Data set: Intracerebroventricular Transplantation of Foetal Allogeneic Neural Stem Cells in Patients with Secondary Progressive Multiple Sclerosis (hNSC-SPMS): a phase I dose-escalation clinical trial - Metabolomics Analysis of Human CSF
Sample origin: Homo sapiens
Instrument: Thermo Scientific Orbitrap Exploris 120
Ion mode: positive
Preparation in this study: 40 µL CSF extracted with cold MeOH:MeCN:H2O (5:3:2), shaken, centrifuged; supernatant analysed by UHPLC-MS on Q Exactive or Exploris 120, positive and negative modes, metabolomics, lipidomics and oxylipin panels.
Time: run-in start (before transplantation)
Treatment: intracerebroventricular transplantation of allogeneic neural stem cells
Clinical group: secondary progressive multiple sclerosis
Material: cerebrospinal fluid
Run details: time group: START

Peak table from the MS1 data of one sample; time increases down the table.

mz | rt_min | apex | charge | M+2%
105.0425 | 2.70 | 5.4e4 | - | -
293.2088 | 2.70 | 5.3e4 | - | -
821.1911 | 2.70 | 4.6e4 | - | -
857.1855 | 2.70 | 7.6e5 | 1 | 74
570.1712 | 2.70 | 4.5e5 | 1 | -
575.1267 | 2.70 | 4.3e5 | 1 | 32
635.1301 | 2.70 | 3.7e5 | - | -
807.0693 | 2.70 | 3.3e5 | - | -
521.1186 | 2.70 | 1.3e5 | - | -
817.1924 | 2.71 | 3.3e5 | - | -
781.0536 | 2.71 | 2.9e5 | - | -
505.0871 | 2.71 | 2.3e5 | 1 | -
729.5913 | 2.71 | 1.3e5 | - | -
637.1274 | 2.71 | 1.0e5 | - | -
754.5619 | 2.71 | 9.6e4 | - | -
917.5312 | 2.71 | 7.9e4 | - | -
880.2615 | 2.71 | 7.3e4 | - | -
785.6535 | 2.71 | 7.1e4 | - | -
163.9956 | 2.71 | 5.0e4 | - | -
425.1096 | 2.71 | 5.3e5 | - | -
403.1276 | 2.71 | 3.1e5 | - | -
819.1909 | 2.71 | 2.0e5 | 1 | -
352.2911 | 2.71 | 1.1e5 | - | -
813.6849 | 2.71 | 9.4e4 | - | -
727.5642 | 2.71 | 6.0e4 | - | -
769.0538 | 2.71 | 5.3e4 | - | -
144.9555 | 2.71 | 5.0e4 | - | -
820.6212 | 2.71 | 4.9e4 | - | -
113.0711 | 2.72 | 7.1e5 | - | -
372.1001 | 2.72 | 3.1e5 | - | -
655.1038 | 2.72 | 1.6e5 | 1 | -
763.0847 | 2.72 | 1.2e5 | - | -
691.1417 | 2.72 | 5.2e4 | - | -
385.2925 | 2.72 | 7.0e5 | - | -
380.3370 | 2.72 | 2.7e5 | - | -
746.5693 | 2.72 | 7.7e4 | - | -
88.0758 | 2.72 | 7.6e4 | - | -
524.6046 | 2.72 | 5.6e4 | - | -
631.1747 | 2.72 | 5.0e4 | - | -
83.0605 | 2.73 | 5.9e5 | - | -
